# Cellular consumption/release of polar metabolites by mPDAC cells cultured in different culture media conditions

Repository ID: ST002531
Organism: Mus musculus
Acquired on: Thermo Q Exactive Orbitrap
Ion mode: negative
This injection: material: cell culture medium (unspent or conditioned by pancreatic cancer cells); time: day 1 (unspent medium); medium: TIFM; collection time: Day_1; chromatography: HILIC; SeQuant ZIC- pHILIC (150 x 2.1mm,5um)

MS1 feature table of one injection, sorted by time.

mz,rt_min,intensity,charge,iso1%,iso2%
753.664,11.10,2.0e4,-,-,-
248.204,11.10,1.9e4,-,-,-
254.062,11.12,2.6e5,-,-,-
281.033,11.12,1.6e5,-,-,-
217.991,11.12,1.2e5,-,-,-
161.995,11.12,9.3e4,-,-,-
245.032,11.12,5.3e4,-,-,-
410.966,11.12,4.7e4,-,-,-
223.996,11.12,4.4e4,-,-,-
352.112,11.12,3.8e4,-,-,-
344.979,11.12,3.7e4,-,-,-
324.998,11.12,3.3e4,-,-,-
332.988,11.12,2.9e4,-,-,-
304.119,11.12,2.4e4,-,-,-
180.006,11.12,2.3e4,-,-,-
253.059,11.12,2.0e4,-,-,-
284.270,11.12,2.0e4,-,-,-
375.037,11.14,1.6e5,-,-,-
270.970,11.14,1.3e5,-,-,-
480.958,11.14,1.0e5,1,15,-
334.102,11.14,7.5e4,-,-,-
236.046,11.14,7.3e4,-,-,-
380.053,11.14,5.8e4,-,-,-
366.066,11.14,5.6e4,-,-,-
370.034,11.14,5.4e4,-,-,-
400.994,11.14,3.3e4,-,-,-
141.010,11.14,3.1e4,-,-,-
197.042,11.14,2.3e4,-,-,-
334.995,11.14,2.2e4,-,-,-
330.904,11.16,1.6e5,-,-,-
242.993,11.16,1.5e5,-,-,-
234.916,11.16,1.3e5,-,-,-
348.915,11.16,1.2e5,-,-,-
312.894,11.16,7.8e4,-,-,-
270.937,11.16,7.8e4,-,-,-
259.973,11.16,6.6e4,-,-,-
248.010,11.16,6.0e4,-,-,-
347.043,11.16,5.3e4,-,-,-
138.981,11.16,4.9e4,-,-,-
297.958,11.16,4.6e4,-,-,-
253.926,11.16,4.1e4,-,-,-
328.940,11.16,2.8e4,-,-,-
255.010,11.16,2.0e4,-,-,-
314.883,11.18,2.4e5,-,-,-
386.959,11.18,2.3e5,-,-,-
272.926,11.18,6.9e4,-,-,-
332.893,11.18,6.8e4,-,-,-
96.965,11.18,6.4e4,-,-,-
357.950,11.18,4.9e4,-,-,-
255.915,11.18,2.7e4,-,-,-
209.069,11.18,2.4e4,-,-,-
335.968,11.20,1.0e5,-,-,-
455.928,11.20,4.2e4,-,-,-
574.967,11.20,3.2e4,-,-,-
450.090,11.20,3.2e4,-,-,-
140.018,11.20,3.1e4,-,-,-
672.945,11.20,2.9e4,-,-,-
140.029,11.20,2.2e4,-,-,-
352.893,11.22,1.8e5,-,-,-
194.939,11.22,8.5e4,-,-,-
651.885,11.22,4.2e4,-,-,-
553.906,11.22,3.2e4,-,-,-
87.046,11.22,2.7e4,-,-,-
432.079,11.22,2.5e4,-,-,-
531.923,11.24,9.8e4,-,-,-
433.946,11.24,7.2e4,-,-,-
749.864,11.24,3.4e4,-,-,-
653.848,11.24,2.6e4,-,-,-
178.886,11.24,2.6e4,-,-,-
194.999,11.24,2.6e4,-,-,-
96.973,11.26,2.0e5,1,14,101
322.047,11.26,1.1e5,-,-,-
96.961,11.26,1.0e5,-,-,-
629.903,11.26,8.2e4,-,-,-
278.923,11.26,4.2e4,-,-,-
727.881,11.26,3.9e4,-,-,-
197.897,11.26,3.9e4,-,-,-
280.912,11.26,2.1e4,-,-,-
586.859,11.28,7.4e4,-,-,-
158.927,11.28,4.5e4,-,-,-
523.383,11.28,2.3e4,-,-,-
73.233,11.28,2.0e4,-,-,-
432.860,11.30,1.4e5,-,-,-
103.005,11.30,1.0e5,-,-,-
180.954,11.30,9.5e4,-,-,-
140.978,11.30,8.3e4,-,-,-
136.025,11.30,8.1e4,-,-,-
201.978,11.30,6.6e4,-,-,-
637.924,11.30,3.3e4,-,-,-
662.401,11.30,2.6e4,-,-,-
139.981,11.30,2.6e4,-,-,-
106.014,11.30,2.4e4,-,-,-
612.809,11.30,2.3e4,-,-,-
610.807,11.32,2.5e5,-,-,-
118.953,11.32,1.7e5,-,-,-
216.930,11.32,1.6e5,-,-,-
510.864,11.32,1.5e5,-,-,-
414.849,11.32,1.3e5,-,-,-
608.842,11.32,1.1e5,-,-,-
266.970,11.32,5.9e4,-,-,-
706.820,11.32,5.3e4,-,-,-
175.948,11.32,5.0e4,-,-,-
496.866,11.32,3.2e4,-,-,-
152.929,11.32,3.1e4,-,-,-
804.799,11.32,3.0e4,-,-,-
474.816,11.32,2.7e4,-,-,-
412.886,11.34,2.4e5,-,-,-
96.968,11.34,1.8e5,-,-,-
96.980,11.34,7.6e4,-,-,-
200.945,11.34,7.3e4,-,-,-
96.962,11.34,6.5e4,-,-,-
392.908,11.34,4.9e4,-,-,-
534.808,11.34,4.7e4,-,-,-
371.022,11.34,3.7e4,-,-,-
159.539,11.34,3.4e4,-,-,-
572.795,11.34,2.8e4,-,-,-
328.971,11.36,1.6e5,-,-,-
314.908,11.36,1.4e5,-,-,-
168.992,11.36,1.1e5,-,-,-
244.967,11.36,4.0e4,-,-,-
232.997,11.36,3.4e4,-,-,-
136.963,11.38,9.0e4,-,-,-
121.034,11.38,5.3e4,-,-,-
326.063,11.38,4.3e4,-,-,-
166.995,11.38,3.3e4,-,-,-
128.692,11.38,2.8e4,-,-,-
133.025,11.40,2.0e5,-,-,-
132.995,11.40,1.4e5,-,-,-
132.975,11.40,8.1e4,-,-,-
254.938,11.40,3.2e4,-,-,-
97.521,11.40,3.1e4,-,-,-
97.989,11.40,2.7e4,-,-,-
198.919,11.40,2.7e4,-,-,-
115.962,11.40,2.5e4,-,-,-
85.250,11.40,2.5e4,-,-,-
159.483,11.42,1.0e5,-,-,-
72.994,11.42,9.3e4,-,-,-
662.393,11.42,5.7e4,-,-,-
632.788,11.42,5.5e4,-,-,-
159.423,11.42,4.3e4,-,-,-
365.016,11.42,4.2e4,-,-,-
149.317,11.42,3.8e4,-,-,-
92.471,11.42,3.8e4,-,-,-
264.923,11.42,3.4e4,-,-,-
360.117,11.42,3.3e4,-,-,-
237.873,11.42,3.3e4,-,-,-
384.527,11.42,3.2e4,-,-,-
81.197,11.42,3.0e4,-,-,-
99.418,11.42,2.9e4,-,-,-
82.637,11.42,2.8e4,-,-,-
102.876,11.42,2.7e4,-,-,-
320.557,11.42,2.6e4,-,-,-
87.592,11.42,2.6e4,-,-,-
108.137,11.42,2.5e4,-,-,-
395.755,11.42,2.5e4,-,-,-
75.477,11.42,2.3e4,-,-,-
93.007,11.42,2.2e4,-,-,-
88.799,11.42,2.2e4,-,-,-
70.917,11.42,2.1e4,-,-,-
74.225,11.42,2.0e4,-,-,-
139.033,11.44,1.9e5,-,-,-
238.979,11.44,1.1e5,-,-,-
523.380,11.44,6.0e4,-,-,-
340.994,11.44,5.6e4,-,-,-
423.939,11.44,5.4e4,-,-,-
865.190,11.44,4.9e4,-,-,-
350.361,11.44,4.9e4,-,-,-
586.767,11.44,4.6e4,-,-,-
294.400,11.44,4.5e4,-,-,-
250.850,11.44,4.4e4,-,-,-
454.842,11.44,4.2e4,-,-,-
119.313,11.44,4.0e4,-,-,-
216.296,11.44,3.8e4,-,-,-
469.739,11.44,3.8e4,-,-,-
271.319,11.44,3.6e4,-,-,-
287.174,11.44,3.6e4,-,-,-
184.705,11.44,3.5e4,-,-,-
104.004,11.44,3.5e4,-,-,-
109.795,11.44,3.5e4,-,-,-
104.414,11.44,3.4e4,-,-,-
232.613,11.44,3.4e4,-,-,-
384.521,11.44,3.3e4,-,-,-
436.949,11.44,3.2e4,-,-,-
256.742,11.44,3.1e4,-,-,-
119.946,11.44,3.1e4,-,-,-
115.603,11.44,3.1e4,-,-,-
301.902,11.44,3.0e4,-,-,-
221.007,11.44,2.8e4,-,-,-
88.768,11.44,2.7e4,-,-,-
73.602,11.44,2.5e4,-,-,-
74.219,11.44,2.5e4,-,-,-
74.220,11.44,2.5e4,-,-,-
74.213,11.44,2.1e4,-,-,-
274.027,11.46,2.4e5,-,-,-
267.038,11.46,1.9e5,-,-,-
423.977,11.46,1.0e5,-,-,-
159.480,11.46,1.0e5,-,-,-
278.041,11.46,8.6e4,-,-,-
74.024,11.46,6.7e4,-,-,-
308.994,11.46,6.5e4,-,-,-
